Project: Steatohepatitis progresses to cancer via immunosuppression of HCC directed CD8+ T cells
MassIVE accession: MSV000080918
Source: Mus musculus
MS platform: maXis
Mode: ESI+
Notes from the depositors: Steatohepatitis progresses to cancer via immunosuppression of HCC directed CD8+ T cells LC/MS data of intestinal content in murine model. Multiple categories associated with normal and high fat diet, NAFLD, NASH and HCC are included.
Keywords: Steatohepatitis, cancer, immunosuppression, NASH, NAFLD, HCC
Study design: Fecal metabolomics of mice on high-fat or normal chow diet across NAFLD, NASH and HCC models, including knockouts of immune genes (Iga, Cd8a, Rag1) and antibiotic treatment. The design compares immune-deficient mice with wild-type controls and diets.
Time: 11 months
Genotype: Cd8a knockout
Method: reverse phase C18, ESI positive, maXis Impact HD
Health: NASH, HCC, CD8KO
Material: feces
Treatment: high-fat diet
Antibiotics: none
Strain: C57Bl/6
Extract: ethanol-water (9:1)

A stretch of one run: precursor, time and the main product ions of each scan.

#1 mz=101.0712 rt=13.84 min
MZ	101.0706	89.0025
I(rel)	100	11

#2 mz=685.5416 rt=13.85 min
MZ	685.5347	683.5459	683.5095	682.6673	682.5522	665.6400	631.4866	434.2269	419.3106	325.2185	324.2078	313.2779	300.2857	296.3092	285.2339	282.2831	277.0126	267.1348	239.1045	176.0649	81.0723	76.0367
I(rel)	100	23	20	3	6	4	3	4	3	4	4	3	3	5	3	5	3	4	5	4	5	3

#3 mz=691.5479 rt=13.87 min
MZ	691.5494	689.5685	689.4261	688.7800	688.5815	688.4603	688.4158	672.9980	631.4533	623.4972	578.5279	556.9313	550.4693	549.4980	512.0224	487.4357	487.3360	467.8319	215.1480	127.1175	121.1044	101.0710
I(rel)	100	22	3	4	4	3	2	2	3	3	4	2	2	4	3	3	3	5	3	2	2	2

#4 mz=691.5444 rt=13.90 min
MZ	691.5478	689.7635	689.5665	689.4464	688.1499	687.5911	682.9011	649.2123	631.4537	627.5812	620.3460	607.5187	599.5280	563.5927	493.6602	487.3508	480.3377	354.2767	313.2646	237.2201	203.1478	148.0028
I(rel)	100	4	28	4	3	3	5	3	3	3	3	4	3	4	3	3	4	7	3	3	3	3

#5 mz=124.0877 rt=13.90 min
MZ	124.0872	83.0600
I(rel)	100	2

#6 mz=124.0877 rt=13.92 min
MZ	124.0876	83.0589
I(rel)	100	1

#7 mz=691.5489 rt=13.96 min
MZ	691.5512	689.5753	688.5375	688.4744	687.5522	657.4927	637.2789	635.5059	633.4887	563.8737	535.8123	407.1942	386.2682	380.3224	353.2419	270.9918	213.0202	191.1784	167.9813	149.0040	146.1092	86.0932
I(rel)	100	22	8	3	4	3	5	3	4	4	4	4	3	3	3	4	3	3	3	4	4	4

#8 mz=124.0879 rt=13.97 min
MZ	124.0878	107.0603
I(rel)	100	2

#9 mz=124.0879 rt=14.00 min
MZ	124.1165	124.0883	124.0405	123.9666	123.0938
I(rel)	1	100	15	3	15

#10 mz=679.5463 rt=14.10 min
MZ	679.5496	677.4971	677.4321	676.5652	676.4949	592.7164	538.5010	537.4902	527.4999	454.2713	449.2887	384.2178	339.2549	300.2665	299.2557	289.1861	257.0829	239.2007	221.2325	201.1669	148.9995	132.1083
I(rel)	100	4	4	3	4	2	3	8	2	2	2	2	2	2	2	2	2	2	2	2	2	2

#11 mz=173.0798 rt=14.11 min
MZ	173.0780	154.0988	130.0615	128.0422	109.0768
I(rel)	100	8	13	6	8

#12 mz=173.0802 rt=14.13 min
MZ	173.0773	161.9977	130.0627	128.1505
I(rel)	100	14	16	18

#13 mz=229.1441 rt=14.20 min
MZ	229.1429	213.1312	204.9995	190.1025	187.0629	186.9870	170.0357	165.9619	163.9674	150.0771	146.9585
I(rel)	100	5	5	11	6	8	6	6	14	9	7

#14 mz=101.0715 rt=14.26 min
MZ	101.0712	100.1117	100.0761
I(rel)	100	9	14

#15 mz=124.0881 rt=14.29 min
MZ	124.0876	124.0394	123.9652	123.9430	123.0928	123.0589
I(rel)	100	11	4	2	12	3

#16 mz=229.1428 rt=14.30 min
MZ	229.1439	212.1227	189.1316	186.9863	184.8884	181.9825	163.9709	148.0914	128.1527	119.9696
I(rel)	100	4	6	18	4	6	8	4	7	3

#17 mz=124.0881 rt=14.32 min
MZ	124.0887	108.0581	107.0580
I(rel)	100	1	2

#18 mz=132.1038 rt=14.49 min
MZ	132.1035	111.5227	108.5175	99.5113	87.1009	86.0964
I(rel)	78	7	13	7	6	100

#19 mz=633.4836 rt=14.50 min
MZ	633.4871	631.5140	631.4675	631.4007	624.2608	567.4672	565.4601	560.5931	474.3348	389.2570	326.2263	325.8358	325.2048	324.1993	307.9652	293.7019	293.1871	283.1427	267.1327	229.0365	223.1342	101.0714
I(rel)	100	6	7	5	4	10	5	4	5	4	4	4	4	7	5	5	5	4	12	4	5	4

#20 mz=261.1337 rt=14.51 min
MZ	261.1321	259.2816	259.1933	239.8860	222.9792	220.1813	216.9711	203.1099	191.8992	173.1055	137.0870	137.0791	101.0714	90.9781
I(rel)	100	4	6	8	11	12	10	8	8	12	9	5	8	20

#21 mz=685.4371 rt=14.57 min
MZ	685.4387	683.5604	681.6764	680.4828	679.7415	679.4628	669.4572	666.2097	505.3279	503.3166	496.3243	495.3322	467.3011	410.8677	331.2106	239.2433	168.8973
I(rel)	100	6	1	1	1	2	1	2	1	1	1	1	2	2	2	1	2

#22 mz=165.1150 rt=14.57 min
MZ	150.1146	149.1340	149.0966	149.0728	148.0871	125.1093	125.0873	124.0879	123.0913	122.0850	121.0934	120.0784	119.9821	109.0806	107.0616	100.9563	95.0653	95.0503	83.0556
I(rel)	26	41	26	27	37	42	49	100	14	33	26	27	35	33	27	21	38	41	27

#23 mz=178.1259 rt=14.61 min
MZ	178.1259	161.1073	150.0153	138.1070	137.1107	137.0938	123.0534	119.0499	119.0281	107.0623	94.8997	93.0607	91.0530
I(rel)	100	5	4	3	4	3	2	11	3	3	2	3	4

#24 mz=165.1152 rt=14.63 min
MZ	165.1164	155.1008	148.0910	147.0891	125.0686	124.0874	123.0777	122.0716	121.0839	119.9748	107.0608	83.0595
I(rel)	100	9	47	4	5	26	5	4	2	6	3	9

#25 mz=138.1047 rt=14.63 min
MZ	138.1043	121.0994	98.0973	98.0736	97.0809
I(rel)	100	3	9	6	7

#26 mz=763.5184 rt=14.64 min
MZ	763.5188	761.5297	760.5970	760.5155	694.5587	693.5685	520.2882	488.8774	484.2540	380.2314	184.0773	175.1385	148.0055	102.1263	102.0669	101.0714
I(rel)	8	5	3	9	4	5	6	5	4	4	7	3	6	3	4	100

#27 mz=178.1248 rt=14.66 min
MZ	178.1238	174.1087	174.0126	173.9234	153.9374	135.9289	135.0930	119.0520	118.0883	91.0536
I(rel)	100	4	10	5	9	9	9	23	6	9

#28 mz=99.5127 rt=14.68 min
MZ	98.0070	97.0096	89.0004	88.0013
I(rel)	21	100	8	48

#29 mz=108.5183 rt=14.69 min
MZ	107.0168	106.0157	105.0164	100.0536	98.0133	97.0117	96.0098	95.8929	95.0118	93.0200	88.0051	87.0047	86.0045
I(rel)	8	15	7	3	30	9	71	5	10	8	7	100	9

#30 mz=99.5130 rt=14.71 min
MZ	98.0067	97.0853	97.0104	96.0097	91.0055	90.9491	89.0015	88.0048	87.0040	78.0013
I(rel)	5	5	100	31	7	5	19	48	38	6

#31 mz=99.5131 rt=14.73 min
MZ	97.0111	96.0113	94.1055	90.9465	89.0010	88.0045	87.0029	79.0026	77.9997
I(rel)	100	95	7	12	20	87	61	21	31

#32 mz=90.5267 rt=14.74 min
MZ	88.0234	88.0056	87.0046	79.0158	78.9933	77.9980
I(rel)	49	27	100	19	6	14

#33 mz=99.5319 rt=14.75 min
MZ	98.0097	97.0296	97.0103	96.0105	90.9465	88.9994	88.0217	88.0055	87.0048	83.9974	77.9999
I(rel)	7	20	85	97	9	12	40	61	100	12	16

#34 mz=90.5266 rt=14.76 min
MZ	88.0242	87.9994	87.0044	79.0195	77.9977	75.9940
I(rel)	43	3	100	3	7	5

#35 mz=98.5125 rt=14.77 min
MZ	97.0105	96.0108	95.0335	90.9423	87.0031	86.0067	84.0391	79.0179	77.9965
I(rel)	35	100	13	4	21	13	9	18	5

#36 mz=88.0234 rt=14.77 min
MZ	86.5033	86.0061	78.0004
I(rel)	60	100	98

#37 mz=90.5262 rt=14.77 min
MZ	88.0240	88.0050	87.0038	78.9984	77.9996
I(rel)	43	10	100	6	12

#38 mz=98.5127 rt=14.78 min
MZ	97.0126	96.0107	95.0144	90.9477	89.0020	88.9353	88.0266	88.0066	87.0034	79.0183
I(rel)	13	100	14	11	13	7	6	5	61	17

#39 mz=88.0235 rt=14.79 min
MZ	86.0094	85.0104	84.0011	78.0827	78.0014
I(rel)	100	37	28	29	60

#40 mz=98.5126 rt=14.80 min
MZ	97.0095	96.0101	95.0112	90.9496	88.0031	87.1197	87.1016	87.0041	86.9101	86.0062	83.0858	77.9995
I(rel)	23	96	28	13	4	8	4	100	4	12	3	12

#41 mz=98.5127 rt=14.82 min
MZ	97.0096	96.0097	95.0132	90.9473	87.0041	78.9978	77.9992
I(rel)	9	100	5	8	90	3	6

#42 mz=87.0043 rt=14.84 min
MZ	87.0031	84.0159	82.9824	77.0034	75.0123
I(rel)	19	100	21	24	22

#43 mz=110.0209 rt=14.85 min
MZ	105.0156	99.0136	98.0158	97.0098	96.0099	87.0040	86.0056	77.9984
I(rel)	6	35	10	5	62	100	3	7

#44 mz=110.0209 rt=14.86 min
MZ	110.0208	105.0148	99.9493	99.0142	98.0151	97.0087	96.0101	95.0109	87.0045	86.0061	77.9982
I(rel)	4	4	7	29	13	7	69	5	100	5	8

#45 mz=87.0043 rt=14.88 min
MZ	87.0029	84.0171	82.9803
I(rel)	19	100	27

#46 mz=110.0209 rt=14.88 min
MZ	108.0195	105.0152	99.9500	99.0138	97.0074	96.0096	95.0122	88.0057	87.0043	86.0079	77.9996
I(rel)	4	4	4	27	4	61	5	3	100	4	6

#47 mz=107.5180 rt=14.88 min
MZ	105.0161	104.9815	100.9926	99.0028	96.0283	95.0128	94.0175	93.0198	87.0032	86.0070	84.0511	84.0159	80.0481	77.0004	75.0102
I(rel)	10	4	10	7	11	33	14	100	16	35	13	17	6	8	17

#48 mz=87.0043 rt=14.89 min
MZ	87.0036	84.0155	77.9985	75.0100
I(rel)	41	100	49	32

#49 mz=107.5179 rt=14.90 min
MZ	105.0282	104.0185	103.0156	100.9916	97.9535	93.0209	87.0055	86.0061	84.0136	82.9793
I(rel)	12	7	6	11	3	100	16	57	13	7

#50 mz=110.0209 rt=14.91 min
MZ	108.0192	105.0151	100.0122	99.9471	99.0129	98.0142	97.0096	96.0101	88.0050	87.0037	86.0036	77.9982
I(rel)	4	11	4	6	39	10	5	60	5	100	4	17

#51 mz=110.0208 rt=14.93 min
MZ	105.0149	99.9496	99.0144	98.0136	96.0100	95.0131	87.0043	86.0067	77.9986
I(rel)	8	7	44	13	57	5	100	7	9

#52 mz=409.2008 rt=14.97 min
MZ	391.6973	363.2526	361.8503	357.2397	346.4083	339.2226	337.2072	335.1812	333.1643	330.2703	321.2203	310.1650	307.9048	277.0515	275.9407	270.1821	222.0834	200.0404	169.0564	139.9973	132.9616	97.9746
I(rel)	19	15	16	30	14	100	36	18	16	14	17	24	17	13	15	14	25	14	14	14	16	19

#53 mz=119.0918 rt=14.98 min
MZ	112.9516	106.0126	105.0691	101.0586	100.0766	98.0171	96.0085	94.9435	91.0541	90.9500	90.9023	86.0583	85.9429	81.9601	80.0048	76.9315
I(rel)	51	55	53	41	39	57	65	43	39	100	43	49	63	37	51	82

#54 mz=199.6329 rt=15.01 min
MZ	198.1186	195.9685	193.9819	185.9352	177.9599	176.9732	176.0198	175.9609	174.9887	173.9873	159.9470	158.9639	156.9677	153.9576	146.9643	136.9561	134.9853	131.0278	118.9434	115.9614	82.0760	75.9523
I(rel)	16	40	18	14	63	100	17	14	15	20	26	92	24	14	44	44	14	15	32	13	13	13

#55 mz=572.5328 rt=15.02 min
MZ	552.4977	535.9963	531.6425	527.5199	526.9999	526.5072	515.4642	507.1049	503.1302	470.7720	460.3123	451.4940	447.6939	435.8393	420.2675	393.4192	384.8682	362.0550	337.1973	318.8938	306.0235	295.9626
I(rel)	7	11	7	9	20	100	7	12	8	9	8	13	7	8	7	9	7	7	7	10	7	7
